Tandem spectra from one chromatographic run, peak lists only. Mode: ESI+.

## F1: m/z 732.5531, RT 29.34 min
strong (>30%): 423.2863 475.3668 476.4880 664.3765 686.6495 714.0831 714.6497 715.3355
medium (5-30%): 261.2034 301.0821 313.1459 446.2276 471.4240 478.3773 480.3263 506.6175 525.1266 529.9696 558.1442 586.3663 646.6526 669.9852 672.2001 688.2604 699.8874 702.2756 704.8901 717.3421

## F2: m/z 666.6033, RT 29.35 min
strong (>30%): 602.3745 610.1945 621.6202 623.3972 648.4762 649.3839
medium (5-30%): 225.9519 356.9441 411.4030 455.1403 463.1597 497.3755 517.4819 521.3667 550.2764 552.5663 554.6127 565.4600 585.2599 604.9831 607.3095 608.4324 612.5301 618.6072 620.6865 622.3568 625.7901 630.5706

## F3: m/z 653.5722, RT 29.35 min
strong (>30%): 653.5679
medium (5-30%): 369.2957 383.2204 390.0468 595.4801 597.5272 609.4947 610.2283 636.2178 637.1641
weak (<5%): 215.2117 275.3014 300.1699 346.1731 360.0949 365.2968 379.9304 413.2256 480.2724 486.5221 508.4342 509.1900 570.4023 572.3414 574.3707 622.7304 624.3965 625.9937

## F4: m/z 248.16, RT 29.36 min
strong (>30%): 248.1604
medium (5-30%): 220.0201 230.0535 231.0934
weak (<5%): 123.0533 134.0005 162.1504 164.0261 174.0777 175.0485 175.9996 178.0221 187.9822 189.1556 190.1979 191.1598 192.0721 202.1430 203.2397 204.0558 205.1202 206.0088 207.0683 218.2042 219.0921 221.1173 229.1505 233.1083

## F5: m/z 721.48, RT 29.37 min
strong (>30%): 533.3218
medium (5-30%): 210.9137 437.2131 703.2909
weak (<5%): 227.1942 427.1507 556.5833 693.2625

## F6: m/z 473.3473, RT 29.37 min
strong (>30%): 413.2520 417.2646 431.2708 455.1817
medium (5-30%): 361.3048 413.9881 429.2102 430.0586 443.2372 445.1218 456.1744
weak (<5%): 367.1996 389.0625 399.1815 411.2469 412.2360 415.0006 427.2275 428.1998 432.2895 437.1389 441.3544 442.6502 445.9540 454.2859

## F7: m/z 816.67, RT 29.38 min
strong (>30%): 758.5066 774.4609
medium (5-30%): 300.1629 343.9374 378.1160 399.3014 437.0978 472.3227 481.4948 508.4652 509.3188 518.0725 536.7822 656.0144 656.9113 696.4242 725.5950 726.6360 748.4089 773.9344 775.6716 777.6067 778.3564 788.3674 798.6295
weak (<5%): 417.1447 522.3350 757.0659

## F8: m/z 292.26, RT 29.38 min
strong (>30%): 219.1326 274.1375
medium (5-30%): 232.0787 233.0962 234.1584 246.0393 248.0662 249.1418 250.1202 251.1584 262.0746 264.1890 275.1556
weak (<5%): 204.0019 224.2124 247.1792 256.1276

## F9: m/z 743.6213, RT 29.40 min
strong (>30%): 725.3160
medium (5-30%): 270.0981 278.3118 349.3076 397.1345 407.4150 409.2107 447.0880 489.1720 497.9482 544.3875 551.8958 555.4083 591.1525 597.4465 654.2548 655.5723 673.1981 676.5088 681.2433 685.2499 697.2169 698.0889 699.4012 700.3834 715.5483 726.5677 727.6436

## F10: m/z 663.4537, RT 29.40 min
strong (>30%): 551.1693 607.2392
medium (5-30%): 645.4219
weak (<5%): 495.3654 646.4074

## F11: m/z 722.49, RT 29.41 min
strong (>30%): 437.1859 438.1713 533.3826 534.3135
medium (5-30%): 211.0708 249.2468 254.1384 678.3416 704.3295
weak (<5%): 361.1181 402.3086 458.2122 461.1472 576.3935 605.4985 676.2754 680.4133 705.3400

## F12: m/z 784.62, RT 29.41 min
strong (>30%): 738.3879 752.4886 756.7308 766.1993 766.8036
medium (5-30%): 359.0927 385.9750 400.0468 415.4058 431.3771 435.4120 441.1884 450.2086 502.4409 516.3789 527.4993 536.1466 621.0610 664.1717 690.7285 696.8240 702.6632 721.4908 724.6534 725.3864 740.2954 748.2557 756.2271

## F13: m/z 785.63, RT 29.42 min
strong (>30%): 683.0663 725.4151 739.5107 741.4947 743.3580 767.3022
medium (5-30%): 293.1352 354.2096 375.1382 408.0522 422.9872 426.1417 431.2361 438.9770 448.9279 455.0884 473.9295 479.1167 489.2245 495.4212 539.4258 568.4681 569.6500 682.2493 695.5826 701.4964 727.8065 766.5588

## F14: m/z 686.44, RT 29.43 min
strong (>30%): 485.2406 642.4609 667.8533 668.5478 669.3474
medium (5-30%): 237.1207 280.1607 338.3530 371.2695 401.1600 441.3404 446.3059 480.5597 512.2701 524.0602 525.1041 576.3338 591.4894 598.2661 601.9204 603.1155 609.8073 624.3201 626.7245 628.8809 639.5071 640.9262 643.2312

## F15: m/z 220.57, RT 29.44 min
strong (>30%): 202.0327 203.0688 204.0766
medium (5-30%): 108.9211 114.0830 135.1166 135.9865 146.0519 148.0741 150.1026 160.0534 161.0960 162.0524 162.9936 164.1701 164.9753 174.0707 175.1427 176.1007 177.0062 178.1984 179.0987 180.0530 190.1230 191.1964 192.1714 193.1633 205.0923

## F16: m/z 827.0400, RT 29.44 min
strong (>30%): 372.3646 397.1475 447.3037 511.2585 639.4347 641.4909 667.4833 685.2613 699.5222 754.5031 766.0482 767.2080 791.8524 797.5153 808.8448 809.4774
medium (5-30%): 357.2369 433.0566 489.9894 524.1548 554.7455 570.2767 589.1176 650.4310 688.4091 758.7287 782.3922 807.9175

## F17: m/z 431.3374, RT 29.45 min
strong (>30%): 413.1894
medium (5-30%): 362.9824 387.1632 388.1657 403.1226 414.1724
weak (<5%): 271.0822 372.1149 385.1200 385.9755 390.2402 395.1996

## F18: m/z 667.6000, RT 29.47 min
strong (>30%): 624.4297 649.2562 650.2672
medium (5-30%): 310.0667 324.9642 331.0980 347.2145 423.4730 438.0695 480.5798 485.1082 498.3502 505.3188 508.5576 521.2720 570.4591 584.7121 604.1392 607.7598 608.6517 609.2096 620.5906 622.7417 623.4105 627.3000 637.4880 639.3911 651.7726

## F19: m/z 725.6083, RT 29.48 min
strong (>30%): 431.0679 473.3260 683.1171
medium (5-30%): 217.1085 328.9291 354.2644 361.1519 381.1805 399.3228 441.2086 445.2522 448.4201 453.1690 461.3116 472.3794 489.4932 493.3242 537.0848 545.4171 591.5091 630.0403 667.3505 679.1376 681.5588 688.9679 698.3578 707.3542
weak (<5%): 580.3699

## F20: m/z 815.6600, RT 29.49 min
strong (>30%): 757.5130
medium (5-30%): 321.1088 427.2841 529.0671 601.3133 619.0524 687.5837 710.1965 747.1937 755.4782 768.9033 771.0824 773.1945 779.1539 797.4504 798.0657 799.2462
weak (<5%): 320.3916 383.2678 391.2293 483.1718 493.3799 505.5727 507.4167 635.0062 725.2340 774.2863 775.1165

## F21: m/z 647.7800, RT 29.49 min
strong (>30%): 415.0626 552.3184 612.0839 628.9260 629.4484 630.2682
medium (5-30%): 315.1814 354.1921 376.6991 401.2267 418.2663 422.3593 444.2641 455.2344 479.2695 487.7545 501.3322 502.3083 516.0760 535.3179 559.3642 588.3378 588.9224 601.2718 603.3842 604.8475 617.1763 619.9487

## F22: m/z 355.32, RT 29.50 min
strong (>30%): 313.1996 314.2201
medium (5-30%): 295.0471 296.1182 310.1426 311.1402 312.3298 327.2542 328.1028 331.0865 332.1307 337.1585 338.2070

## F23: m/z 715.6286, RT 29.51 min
strong (>30%): 697.3844 698.4229
medium (5-30%): 301.3272 332.9955 363.1986 368.3172 392.9084 403.1961 410.1365 416.3522 451.3002 477.1422 499.4919 521.3491 586.2413 587.4842 594.9280 596.7527 633.2374 641.0277 646.4249 657.4047 658.1777 668.3980 669.5490 671.2547 677.3588 683.6212

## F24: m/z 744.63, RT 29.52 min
strong (>30%): 458.0371 701.2111 726.3139
medium (5-30%): 210.1022 230.1438 403.1561 424.0075 461.1955 491.4177 495.4214 516.1551 518.8618 528.3323 559.2782 569.3964 571.0010 590.3859 603.7884 607.7858 675.8974 676.6334 677.2525 685.4276 686.0590 699.8455 709.3397 715.7389 728.4418

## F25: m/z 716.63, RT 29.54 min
strong (>30%): 342.1854 360.8620 382.9317 415.2556 474.1565 487.1811 511.6726 531.6699 622.3612 625.2272 658.1392 670.3288 672.8474 681.3217 697.3407 698.3998 699.3087 702.3851
medium (5-30%): 227.1564 402.4614 417.4202 460.3225 472.2993 484.9180 551.2321 656.4783 669.2404 688.3340

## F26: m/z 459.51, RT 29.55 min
strong (>30%): 403.3366 415.3100 441.1593 442.2311
medium (5-30%): 322.0743 331.1966 347.1705 357.3518 363.4118 364.2218 388.1854 397.2438 399.2059 400.2024 401.2610 402.1533 413.1828 414.2057 416.2743 417.2079 418.2874 423.4074 428.4803 430.2517 431.2696 432.2395 443.1041 451.1502

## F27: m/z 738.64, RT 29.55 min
strong (>30%): 374.4423 475.0765 514.4783 536.2081 548.3116 550.9837 580.3190 585.4058 619.7036 643.3416 686.4669 710.3195 720.0327 720.7178 721.5493
medium (5-30%): 352.2261 372.2989 390.1393 402.4533 403.1758 413.2366 421.0854 550.0984 610.3904 623.3195 647.2546 669.2697 692.3008

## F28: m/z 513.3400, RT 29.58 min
strong (>30%): 467.1892 469.1998 477.2024 483.0865 495.1346 496.1469
medium (5-30%): 263.0899 275.2046 307.2306 319.3363 341.3012 361.2611 367.2870 401.0693 441.3187 442.2752 445.3682 452.2373 453.0309 454.3192 455.3317 468.0824 468.6563 470.3594 481.2245 484.2926 485.3747 486.2008

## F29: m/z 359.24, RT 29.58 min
strong (>30%): 341.1154 342.2198 359.2398
medium (5-30%): 236.9367 260.2299 274.0610 290.1629 297.3090 298.1953 299.1856 300.1835 313.1299 314.2106 315.1320 316.1585 317.2894 323.2927 327.2844 329.1658 330.3799 331.2324 332.2493 340.2482
weak (<5%): 242.0062 250.0863 273.1260 296.1978 343.1166

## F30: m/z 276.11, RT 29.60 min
strong (>30%): 230.0554 258.1149
medium (5-30%): 161.9919 175.9624 189.0733 190.0592 191.1446 201.9969 203.2086 204.0735 205.1143 206.1597 214.0916 216.1516 217.2267 218.0605 220.1581 231.0915 232.0225 233.1603 234.0313 245.0816 246.1508 247.2371 248.1220 257.2241 259.0750 261.1748

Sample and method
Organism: Ircinia campana
Mass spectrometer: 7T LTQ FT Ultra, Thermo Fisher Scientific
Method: reverse phase LC, positive ESI, FT-ICR
Treatment: inhalant reef water
Setting: near-shore hard bottom reef
Material: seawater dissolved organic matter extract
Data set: MetaboLights MTBLS281 - GNPS Sponge exhalent seawater contains a unique chemical profile of dissolved organic matter
